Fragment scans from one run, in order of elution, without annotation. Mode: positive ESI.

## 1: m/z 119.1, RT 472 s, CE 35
{"mz": [102.1,101.0,75.0,73.0],
 "intensity": [7,3,2,100]}

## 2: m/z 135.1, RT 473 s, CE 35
{"mz": [117.0,107.0,89.0,88.2],
 "intensity": [13,3,100,3]}

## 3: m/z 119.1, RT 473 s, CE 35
{"mz": [102.0,101.0,74.9,73.0],
 "intensity": [7,4,2,100]}

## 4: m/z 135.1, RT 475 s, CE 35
{"mz": [116.9,107.1,89.0],
 "intensity": [12,3,100]}

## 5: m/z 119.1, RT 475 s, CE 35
{"mz": [102.0,101.0,75.0,73.0,72.2],
 "intensity": [7,4,2,100,3]}

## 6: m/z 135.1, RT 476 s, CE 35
{"mz": [117.1,107.0,89.0,75.0],
 "intensity": [12,3,100,2]}

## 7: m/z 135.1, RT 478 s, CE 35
{"mz": [116.9,107.1,89.0],
 "intensity": [12,4,100]}

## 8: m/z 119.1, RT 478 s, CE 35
{"mz": [102.0,100.9,75.1,73.0],
 "intensity": [7,4,2,100]}

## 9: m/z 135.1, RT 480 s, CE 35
{"mz": [117.0,107.0,89.0,88.1,75.1],
 "intensity": [12,4,100,3,2]}

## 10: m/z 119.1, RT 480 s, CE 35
{"mz": [102.0,101.0,75.1,73.0],
 "intensity": [7,4,2,100]}

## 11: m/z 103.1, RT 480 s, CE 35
{"mz": [90.8,86.0,84.9,81.9,75.0,60.0,56.9],
 "intensity": [7,2,33,10,100,63,2]}

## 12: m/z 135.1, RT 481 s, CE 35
{"mz": [117.0,106.9,89.0],
 "intensity": [13,5,100]}

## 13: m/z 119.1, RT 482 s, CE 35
{"mz": [101.9,100.9,75.0,73.0],
 "intensity": [6,3,2,100]}

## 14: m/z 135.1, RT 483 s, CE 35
{"mz": [117.0,107.0,89.0,88.1],
 "intensity": [13,5,100,3]}

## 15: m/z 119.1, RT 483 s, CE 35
{"mz": [102.0,101.0,73.0],
 "intensity": [4,2,100]}

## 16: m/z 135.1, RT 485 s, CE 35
{"mz": [117.0,107.0,89.0],
 "intensity": [12,6,100]}

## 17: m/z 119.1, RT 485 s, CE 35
{"mz": [102.1,101.0,73.0],
 "intensity": [6,2,100]}

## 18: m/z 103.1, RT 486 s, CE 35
{"mz": [90.6,84.9,81.8,75.0,59.9,57.1],
 "intensity": [8,33,12,100,57,2]}

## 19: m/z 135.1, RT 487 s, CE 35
{"mz": [117.0,107.0,88.9],
 "intensity": [12,6,100]}

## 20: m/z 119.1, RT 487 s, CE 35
{"mz": [102.0,100.9,73.0],
 "intensity": [5,2,100]}

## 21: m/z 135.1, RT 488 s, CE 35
{"mz": [117.0,107.0,89.0,88.2,75.0],
 "intensity": [14,6,100,4,2]}

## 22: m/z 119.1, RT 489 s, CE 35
{"mz": [102.0,100.9,73.0],
 "intensity": [4,2,100]}

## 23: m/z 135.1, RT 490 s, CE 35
{"mz": [117.0,107.1,89.0],
 "intensity": [13,6,100]}

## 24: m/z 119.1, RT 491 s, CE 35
{"mz": [102.0,73.0],
 "intensity": [3,100]}

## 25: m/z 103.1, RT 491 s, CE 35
{"mz": [90.9,84.9,81.8,75.0,59.9,57.0],
 "intensity": [4,34,11,100,62,3]}

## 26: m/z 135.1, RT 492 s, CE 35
{"mz": [117.0,107.0,89.0],
 "intensity": [12,6,100]}

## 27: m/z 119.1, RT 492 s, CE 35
{"mz": [102.0,73.0],
 "intensity": [3,100]}

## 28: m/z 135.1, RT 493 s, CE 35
{"mz": [117.0,107.1,89.0,87.9],
 "intensity": [13,7,100,3]}

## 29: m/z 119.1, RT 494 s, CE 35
{"mz": [102.1,73.0],
 "intensity": [3,100]}

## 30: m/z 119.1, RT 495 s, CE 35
{"mz": [102.0,73.0],
 "intensity": [3,100]}

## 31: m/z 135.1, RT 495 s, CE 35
{"mz": [117.0,106.9,88.9],
 "intensity": [14,7,100]}

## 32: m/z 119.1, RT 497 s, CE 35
{"mz": [102.1,73.0],
 "intensity": [3,100]}

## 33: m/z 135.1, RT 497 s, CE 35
{"mz": [116.9,107.0,103.1,88.9,75.0],
 "intensity": [14,8,2,100,6]}

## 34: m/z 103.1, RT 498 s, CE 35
{"mz": [90.8,84.9,81.8,75.0,59.9,57.1],
 "intensity": [5,33,10,100,61,2]}

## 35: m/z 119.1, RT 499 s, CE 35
{"mz": [102.0,73.0],
 "intensity": [2,100]}

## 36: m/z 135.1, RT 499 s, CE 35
{"mz": [117.0,107.1,88.9,75.0],
 "intensity": [13,7,100,2]}

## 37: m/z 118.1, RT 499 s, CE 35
{"mz": [101.0,100.0,72.0],
 "intensity": [6,3,100]}

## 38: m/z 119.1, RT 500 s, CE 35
{"mz": [102.1,73.0],
 "intensity": [2,100]}

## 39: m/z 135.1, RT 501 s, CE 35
{"mz": [116.9,107.0,89.0,75.0],
 "intensity": [13,8,100,2]}

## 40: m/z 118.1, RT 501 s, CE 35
{"mz": [101.1,100.1,72.0],
 "intensity": [5,3,100]}

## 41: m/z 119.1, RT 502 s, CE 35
{"mz": [102.0,73.0],
 "intensity": [2,100]}

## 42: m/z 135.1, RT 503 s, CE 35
{"mz": [116.9,107.0,89.0,88.0,75.0],
 "intensity": [14,8,100,3,2]}

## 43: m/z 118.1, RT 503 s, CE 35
{"mz": [101.0,100.0,72.0],
 "intensity": [4,3,100]}

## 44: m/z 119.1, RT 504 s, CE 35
{"mz": [102.1,73.0],
 "intensity": [3,100]}

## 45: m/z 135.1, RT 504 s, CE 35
{"mz": [117.0,107.1,88.9,75.0],
 "intensity": [13,7,100,2]}

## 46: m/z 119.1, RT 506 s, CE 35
{"mz": [102.0,73.0],
 "intensity": [2,100]}

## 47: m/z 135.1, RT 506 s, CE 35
{"mz": [116.9,107.0,88.9],
 "intensity": [13,9,100]}

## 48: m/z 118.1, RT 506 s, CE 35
{"mz": [101.0,99.9,72.0],
 "intensity": [4,3,100]}

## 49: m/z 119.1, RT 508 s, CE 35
{"mz": [102.1,72.9],
 "intensity": [2,100]}

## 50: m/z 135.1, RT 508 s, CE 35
{"mz": [116.9,107.0,89.0,88.1],
 "intensity": [12,8,100,3]}

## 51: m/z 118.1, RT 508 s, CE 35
{"mz": [101.0,99.9,72.0],
 "intensity": [4,3,100]}

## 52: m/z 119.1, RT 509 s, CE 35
{"mz": [102.0,73.0],
 "intensity": [3,100]}

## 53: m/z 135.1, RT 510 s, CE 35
{"mz": [116.9,107.0,89.0,88.1],
 "intensity": [13,9,100,4]}

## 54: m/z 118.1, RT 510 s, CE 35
{"mz": [101.0,99.9,72.0],
 "intensity": [5,4,100]}

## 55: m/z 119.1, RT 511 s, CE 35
{"mz": [102.0,73.0],
 "intensity": [3,100]}

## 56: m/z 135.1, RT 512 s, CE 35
{"mz": [117.0,107.0,89.0,88.0,75.1],
 "intensity": [14,8,100,3,3]}

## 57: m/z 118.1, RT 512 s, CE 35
{"mz": [101.1,100.0,72.0],
 "intensity": [5,4,100]}

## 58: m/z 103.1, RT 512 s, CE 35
{"mz": [90.7,86.1,84.9,81.8,74.9,59.9,57.0],
 "intensity": [6,2,37,8,100,57,3]}

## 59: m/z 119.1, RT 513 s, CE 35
{"mz": [102.0,73.0],
 "intensity": [4,100]}

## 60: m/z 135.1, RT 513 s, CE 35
{"mz": [116.9,107.0,93.0,89.0],
 "intensity": [14,9,2,100]}

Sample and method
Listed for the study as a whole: Medicago truncatula, blank sample
MS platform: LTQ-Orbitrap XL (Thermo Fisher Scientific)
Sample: cultivar: Jemalong A17; treatment: 15N-labeled; organism: Medicago truncatula; tissue: shoot
Data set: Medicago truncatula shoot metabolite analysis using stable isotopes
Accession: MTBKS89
